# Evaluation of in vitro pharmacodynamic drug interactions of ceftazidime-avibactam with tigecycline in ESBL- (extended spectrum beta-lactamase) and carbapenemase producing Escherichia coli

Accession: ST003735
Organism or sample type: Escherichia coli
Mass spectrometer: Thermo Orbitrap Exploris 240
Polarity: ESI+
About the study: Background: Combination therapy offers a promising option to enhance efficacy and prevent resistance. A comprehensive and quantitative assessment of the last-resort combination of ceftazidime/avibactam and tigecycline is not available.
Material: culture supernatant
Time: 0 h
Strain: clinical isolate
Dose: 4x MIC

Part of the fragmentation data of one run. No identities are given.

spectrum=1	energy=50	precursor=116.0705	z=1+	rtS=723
mz|Abund
70.0651|1.00
116.0705|0.23
END

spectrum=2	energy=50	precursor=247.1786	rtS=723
mz|Abund
56.0494|0.03
72.0808|0.02
84.0807|1.00
85.0840|0.73
129.1022|0.03
130.1058|0.04
147.1129|0.03
148.1164|0.03
230.1577|0.06
END

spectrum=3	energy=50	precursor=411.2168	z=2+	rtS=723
mz|Abund
86.0601|0.22
127.0866|1.00
143.0819|0.10
155.0816|0.28
169.3593|0.07
171.0763|0.13
228.4170|0.77
255.1455|0.11
554.3052|0.15
565.5894|0.06
588.4304|0.06
603.3408|0.06
667.3517|0.68
668.3535|0.09
END

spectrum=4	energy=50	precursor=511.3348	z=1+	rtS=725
mz|Abund
70.0649|0.73
73.9548|0.33
75.8787|0.35
84.0808|1.00
111.8807|0.34
406.0912|0.38
442.7762|0.33
465.2094|0.34
503.8469|0.32
END

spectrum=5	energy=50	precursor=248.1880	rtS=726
mz|Abund
56.0495|0.03
84.0807|1.00
85.0839|0.46
86.0810|0.03
86.0876|0.12
129.1024|0.02
149.1180|0.02
231.1609|0.05
248.1883|0.03
END

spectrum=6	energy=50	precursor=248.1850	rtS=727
mz|Abund
56.0498|0.03
72.0808|0.03
84.0807|1.00
85.0839|0.46
86.0872|0.15
120.9017|0.02
129.1016|0.04
130.8932|0.02
231.1615|0.04
248.1855|0.04
END

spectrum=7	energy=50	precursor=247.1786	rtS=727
mz|Abund
56.0494|0.03
70.0650|0.03
72.0808|0.02
84.0807|1.00
85.0840|0.68
129.1023|0.04
130.1059|0.04
131.0900|0.02
147.1124|0.03
148.1165|0.03
230.1576|0.06
END

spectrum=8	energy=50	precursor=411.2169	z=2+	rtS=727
mz|Abund
90.9516|0.10
125.2542|0.08
127.0866|0.47
149.0005|0.08
155.0817|0.16
170.7029|0.09
173.4421|0.09
185.2057|0.07
228.3957|0.30
228.4278|1.00
232.1225|0.08
497.2851|0.08
554.3065|0.11
667.3554|0.31
END

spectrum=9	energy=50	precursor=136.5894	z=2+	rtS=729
mz|Abund
60.0555|0.13
70.0650|1.00
71.0687|0.03
91.0544|0.05
116.0709|0.07
118.0642|0.03
130.0976|0.04
158.0930|0.05
175.1193|0.16
228.4175|0.14
END

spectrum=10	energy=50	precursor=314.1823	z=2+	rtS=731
mz|Abund
70.0652|0.58
72.0805|0.19
73.0030|0.18
84.0808|0.34
86.0964|0.48
139.0866|0.49
167.0819|0.50
186.8138|0.18
195.9538|0.19
197.1048|0.33
209.0923|0.32
228.4099|1.00
402.2447|0.39
END

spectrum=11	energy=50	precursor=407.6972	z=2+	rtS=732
mz|Abund
101.1901|0.17
102.5736|0.17
110.0713|0.24
181.5048|0.18
228.4274|1.00
236.9342|0.17
340.7677|0.20
570.3035|0.31
653.3370|0.26
END

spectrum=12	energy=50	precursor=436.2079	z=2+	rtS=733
mz|Abund
115.0879|0.10
127.0867|0.81
140.0822|0.17
140.3853|0.08
155.0815|0.29
163.9919|0.09
167.0827|0.12
175.1196|0.11
181.0978|0.10
220.1083|0.09
228.4108|0.72
236.8874|0.09
238.1208|0.11
255.1455|0.16
312.1649|0.12
513.2800|0.32
570.3016|1.00
571.3055|0.16
653.3286|0.39
717.3431|0.12
718.3538|0.08
END

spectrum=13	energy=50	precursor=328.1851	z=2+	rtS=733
mz|Abund
70.0649|1.00
72.0807|0.49
72.5790|0.08
75.1298|0.08
84.0444|0.38
88.9214|0.08
95.0609|0.08
112.0870|0.19
115.0867|0.22
152.0836|0.09
169.1332|0.12
181.0975|0.11
197.1040|0.13
209.0918|0.09
228.4268|0.29
247.1477|0.16
275.4906|0.09
328.1848|0.12
336.7447|0.08
388.2330|0.17
464.2375|0.09
467.1311|0.08
END

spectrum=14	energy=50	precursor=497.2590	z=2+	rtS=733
mz|Abund
120.6494|0.14
127.0865|0.14
129.1024|0.17
130.2370|0.13
158.6583|0.14
171.0779|0.14
204.1212|0.12
228.4173|1.00
387.5862|0.14
678.3571|0.16
END

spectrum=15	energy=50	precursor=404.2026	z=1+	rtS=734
mz|Abund
70.0651|0.72
72.0807|0.61
84.0810|1.00
91.0794|0.25
129.1024|0.48
173.1283|0.52
END

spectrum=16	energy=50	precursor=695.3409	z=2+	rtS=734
mz|Abund
162.6323|0.23
171.0762|0.35
187.1090|0.62
197.1037|0.51
228.4092|1.00
228.4394|0.36
271.8658|0.26
454.2301|0.43
513.2435|0.29
669.3283|0.47
908.4614|0.39
936.4399|0.46
1102.8605|0.24
1241.2291|0.27
END

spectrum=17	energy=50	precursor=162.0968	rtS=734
mz|Abund
87.0740|0.13
98.0618|0.06
100.0770|0.07
115.0881|1.00
162.0969|0.06
END

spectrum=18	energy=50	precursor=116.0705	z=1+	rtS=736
mz|Abund
70.0650|1.00
116.0705|0.22
END

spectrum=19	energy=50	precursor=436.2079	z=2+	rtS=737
mz|Abund
127.0868|0.86
150.4581|0.11
155.0818|0.23
220.1069|0.12
228.4120|1.00
238.1177|0.18
255.1444|0.24
273.4569|0.12
312.1666|0.13
513.2739|0.36
570.2968|0.79
580.9037|0.14
653.3365|0.43
761.4180|0.14
838.9031|0.11
END

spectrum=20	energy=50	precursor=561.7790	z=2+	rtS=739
mz|Abund
123.4863|0.19
129.1030|0.24
187.1076|0.34
228.4056|1.00
228.4361|0.39
364.4647|0.16
471.2702|0.22
646.7770|0.17
669.3306|0.38
END

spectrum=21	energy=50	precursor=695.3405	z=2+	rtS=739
mz|Abund
155.0815|0.22
171.0766|0.38
187.1077|0.53
191.3893|0.11
197.1036|0.35
228.4239|1.00
270.5723|0.10
282.0177|0.11
300.1181|0.24
357.1761|0.15
390.6936|0.12
454.2279|0.42
485.2428|0.13
513.2461|0.23
516.4312|0.10
641.3353|0.17
669.3286|0.17
787.1260|0.11
799.8411|0.10
908.4523|0.23
936.4554|0.44
937.4654|0.14
1083.7704|0.13
1175.5619|0.15
END

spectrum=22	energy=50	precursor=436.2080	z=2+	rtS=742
mz|Abund
127.0871|0.48
228.4171|1.00
265.9878|0.11
285.5534|0.11
355.6049|0.14
570.3036|0.33
653.3413|0.26
END

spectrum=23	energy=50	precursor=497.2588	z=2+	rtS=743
mz|Abund
109.5842|0.53
127.0868|0.66
134.8746|0.51
147.1145|0.43
147.5159|0.46
153.1019|0.60
228.4257|1.00
271.8217|0.51
328.8203|0.55
497.2567|0.81
530.4877|0.51
750.3562|0.60
END

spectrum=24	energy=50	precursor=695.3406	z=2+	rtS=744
mz|Abund
150.2993|0.18
155.0821|0.33
171.0766|0.67
187.1078|1.00
197.1034|0.55
228.4197|0.63
268.1291|0.20
300.1184|0.24
357.1769|0.18
440.2150|0.16
454.2286|0.39
468.7223|0.15
472.8286|0.15
485.2476|0.22
513.2403|0.33
514.2433|0.19
612.3133|0.20
669.3300|0.25
908.4526|0.30
936.4585|0.64
937.4733|0.25
1148.2480|0.17
1203.5524|0.28
END

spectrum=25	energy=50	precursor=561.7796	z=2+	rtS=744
mz|Abund
127.0864|0.15
129.1023|0.43
155.4513|0.12
187.1086|0.30
228.4176|1.00
471.2658|0.14
641.3319|0.17
669.3296|0.28
724.5379|0.12
908.4513|0.21
958.2753|0.14
END

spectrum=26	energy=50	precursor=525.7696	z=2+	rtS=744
mz|Abund
112.5751|0.08
115.2234|0.08
127.0871|0.26
135.5336|0.08
155.0816|0.15
228.4008|0.87
228.4328|1.00
267.6412|0.07
431.6815|0.08
576.7906|0.09
627.8214|0.09
896.4670|0.22
END

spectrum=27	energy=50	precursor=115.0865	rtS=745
mz|Abund
44.0494|0.04
70.0651|1.00
97.0761|0.04
115.0866|0.13
END

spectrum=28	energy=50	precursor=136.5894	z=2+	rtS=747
mz|Abund
60.0556|0.14
70.0651|1.00
71.0683|0.03
116.0706|0.09
130.0971|0.04
136.5896|0.02
158.0922|0.04
175.1189|0.16
228.4238|0.05
END

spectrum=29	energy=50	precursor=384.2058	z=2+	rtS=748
mz|Abund
84.0808|0.89
86.0601|0.70
99.3692|0.29
101.0711|0.40
101.4056|0.27
110.0712|0.64
116.5409|0.29
118.3140|0.29
156.0765|0.56
186.8067|0.29
228.3790|0.45
228.3966|0.50
228.4309|1.00
320.1716|0.30
END

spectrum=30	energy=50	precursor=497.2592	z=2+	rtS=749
mz|Abund
116.0760|0.28
127.0865|0.62
129.1026|0.76
130.0868|0.38
141.1020|0.35
152.0828|0.37
155.0820|0.32
171.0769|0.56
180.0782|0.29
223.2534|0.29
226.1553|0.32
228.4281|1.00
244.1638|0.38
253.1182|0.26
281.3313|0.28
301.1861|0.40
339.1631|0.34
379.2054|0.26
475.2643|0.57
481.2540|0.53
497.2545|0.56
525.2411|0.48
621.3459|0.64
639.3357|0.36
665.3304|0.58
678.3651|0.49
722.3634|0.46
750.3500|0.68
END

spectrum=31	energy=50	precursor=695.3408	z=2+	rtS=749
mz|Abund
171.0764|0.18
187.1077|0.18
197.1043|0.22
228.4066|1.00
228.4382|0.32
454.2274|0.17
669.3304|0.15
908.4717|0.18
936.4496|0.23
966.8398|0.10
983.3235|0.11
1103.2621|0.12
1203.6099|0.15
END

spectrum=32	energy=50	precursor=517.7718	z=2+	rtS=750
mz|Abund
110.0712|0.10
115.0867|0.10
127.0865|0.11
129.1014|0.13
137.4963|0.07
156.0779|0.07
157.6507|0.07
169.4946|0.07
171.0770|0.09
174.7567|0.07
228.4092|1.00
228.4398|0.16
244.1665|0.12
256.1194|0.07
308.1360|0.07
396.1998|0.07
411.2007|0.07
517.7773|0.14
538.2745|0.11
566.2656|0.19
763.3908|0.08
791.3879|0.13
END

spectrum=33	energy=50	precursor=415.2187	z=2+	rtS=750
mz|Abund
116.5169|0.14
139.0872|0.31
151.4532|0.14
223.1443|0.54
228.4140|0.78
228.4624|0.15
257.1971|0.25
283.2122|1.00
597.1794|0.19
END

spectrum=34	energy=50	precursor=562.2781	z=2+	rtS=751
mz|Abund
127.0868|0.15
141.1031|0.08
175.6406|0.08
228.4101|1.00
228.4406|0.13
242.1131|0.10
376.8267|0.08
419.3170|0.08
480.3710|0.07
754.3759|0.15
811.4109|0.16
882.4641|0.10
1046.3811|0.09
END

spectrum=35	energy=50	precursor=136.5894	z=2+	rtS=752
mz|Abund
60.0555|0.12
70.0650|1.00
71.0683|0.03
116.0706|0.07
130.0974|0.04
136.5893|0.03
158.0922|0.03
175.1189|0.18
END

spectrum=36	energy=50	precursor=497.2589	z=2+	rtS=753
mz|Abund
127.0869|0.40
155.0824|0.31
171.0754|0.29
178.7855|0.24
228.4126|1.00
266.1586|0.27
337.0610|0.26
348.5782|0.24
382.4458|0.24
750.3546|0.26
END

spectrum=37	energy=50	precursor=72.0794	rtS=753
mz|Abund
55.0541|1.00
57.0572|0.15
72.0807|0.93
END

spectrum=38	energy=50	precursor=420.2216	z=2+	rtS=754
mz|Abund
123.9950|0.20
197.1035|0.47
203.1031|0.27
228.4124|1.00
228.4589|0.31
309.9689|0.19
343.1749|0.21
360.2749|0.23
370.2168|0.28
472.6286|0.24
560.0681|0.22
609.3406|0.33
END

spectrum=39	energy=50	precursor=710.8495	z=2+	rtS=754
mz|Abund
171.0750|0.14
228.1726|0.12
228.2158|0.12
228.3596|0.17
228.4138|1.00
228.4640|0.20
229.4791|0.12
314.3239|0.12
710.8497|0.39
1291.7253|0.14
END

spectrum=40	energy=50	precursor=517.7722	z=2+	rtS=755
mz|Abund
112.0874|0.33
115.0870|0.20
127.0871|0.60
129.1024|0.44
130.0867|0.46
147.1132|0.42
152.0825|0.42
153.9588|0.20
155.0820|0.37
228.4098|1.00
244.1667|0.65
247.9266|0.21
251.1138|0.23
268.1403|0.57
301.1868|0.47
308.1348|0.68
368.2035|0.34
396.1947|0.35
517.7740|0.80
538.2727|0.25
539.2739|0.23
566.2690|0.79
578.5956|0.25
639.3450|0.43
706.3685|0.93
763.3870|0.47
791.3757|0.62
958.5729|0.26
END

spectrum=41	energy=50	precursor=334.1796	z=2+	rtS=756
mz|Abund
84.0447|0.15
86.0602|0.27
95.4623|0.13
109.5424|0.12
121.4772|0.13
127.0866|0.75
143.0819|0.25
159.1138|0.13
171.0778|0.13
175.1195|0.19
184.8741|0.12
228.3950|0.27
228.4263|1.00
513.2802|0.39
END

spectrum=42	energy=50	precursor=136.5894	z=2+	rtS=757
mz|Abund
60.0557|0.10
70.0650|1.00
90.1423|0.02
91.0545|0.07
116.0707|0.10
130.0986|0.03
145.0188|0.02
175.1186|0.15
228.4081|0.36
228.4391|0.07
END

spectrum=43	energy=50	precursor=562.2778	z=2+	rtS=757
mz|Abund
126.3769|0.28
127.0869|0.36
152.0838|0.30
228.3982|0.53
228.4289|1.00
235.6339|0.32
242.1093|0.31
243.5375|0.36
405.2086|0.39
428.6152|0.37
754.3878|0.66
811.4102|0.70
882.4413|0.79
END

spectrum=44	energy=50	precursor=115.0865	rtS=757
mz|Abund
70.0650|1.00
97.0759|0.02
115.0862|0.10
END

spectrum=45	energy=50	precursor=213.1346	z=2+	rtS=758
mz|Abund
56.0493|0.03
58.0651|0.02
60.0555|0.08
69.0697|0.04
70.0650|0.21
72.0806|0.03
83.0603|0.20
86.0964|0.25
93.0447|0.14
110.0712|1.00
111.0750|0.03
112.0867|0.02
116.0705|0.07
130.0973|0.03
156.1131|0.03
158.0926|0.05
175.1191|0.19
223.1555|0.02
228.4058|0.03
271.1765|0.02
288.2031|0.11
END

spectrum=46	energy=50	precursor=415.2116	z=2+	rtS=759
mz|Abund
102.0551|0.09
115.3138|0.09
126.0546|0.11
127.0866|0.13
154.0498|0.10
175.1196|0.19
189.0871|0.12
228.4178|1.00
613.3412|0.14
820.4062|0.09
826.9608|0.08
END

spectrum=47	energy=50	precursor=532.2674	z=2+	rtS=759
mz|Abund
115.0869|0.22
127.0863|0.47
141.1024|0.33
143.0820|0.24
155.1505|0.21
157.7612|0.23
175.1170|0.25
220.9536|0.19
228.4066|1.00
361.7044|0.25
396.7860|0.22
461.8004|0.20
554.3045|0.40
563.2390|0.24
573.4098|0.22
625.3340|0.30
722.3989|0.30
779.4122|0.24
END

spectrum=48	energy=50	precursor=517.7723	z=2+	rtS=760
mz|Abund
127.0865|0.27
129.1024|0.33
130.0859|0.18
137.6097|0.11
164.0804|0.11
171.0766|0.16
228.4106|1.00
268.1420|0.12
301.1879|0.16
368.2022|0.12
460.8358|0.16
517.7732|0.34
706.3659|0.16
END

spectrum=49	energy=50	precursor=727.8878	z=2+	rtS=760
mz|Abund
171.0768|0.27
228.3954|0.30
228.4269|1.00
302.3810|0.12
429.9821|0.13
727.8856|0.96
890.4593|0.15
1193.5709|0.15
END

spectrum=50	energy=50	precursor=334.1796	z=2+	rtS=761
mz|Abund
84.0806|0.63
84.6007|0.11
85.0842|0.26
86.0602|0.27
97.8230|0.13
112.0870|0.13
115.0861|0.20
127.0864|1.00
129.1026|0.52
130.1061|0.25
141.1019|0.17
143.0807|0.16
155.0817|0.22
171.0765|0.17
175.1198|0.24
228.4182|0.64
315.9888|0.12
513.2791|0.73
END

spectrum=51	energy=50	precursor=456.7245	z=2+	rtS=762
mz|Abund
110.0717|0.32
127.0871|0.41
129.1023|0.51
166.8214|0.26
187.1080|0.52
209.6312|0.30
228.4049|1.00
228.4360|0.46
606.1163|0.30
END
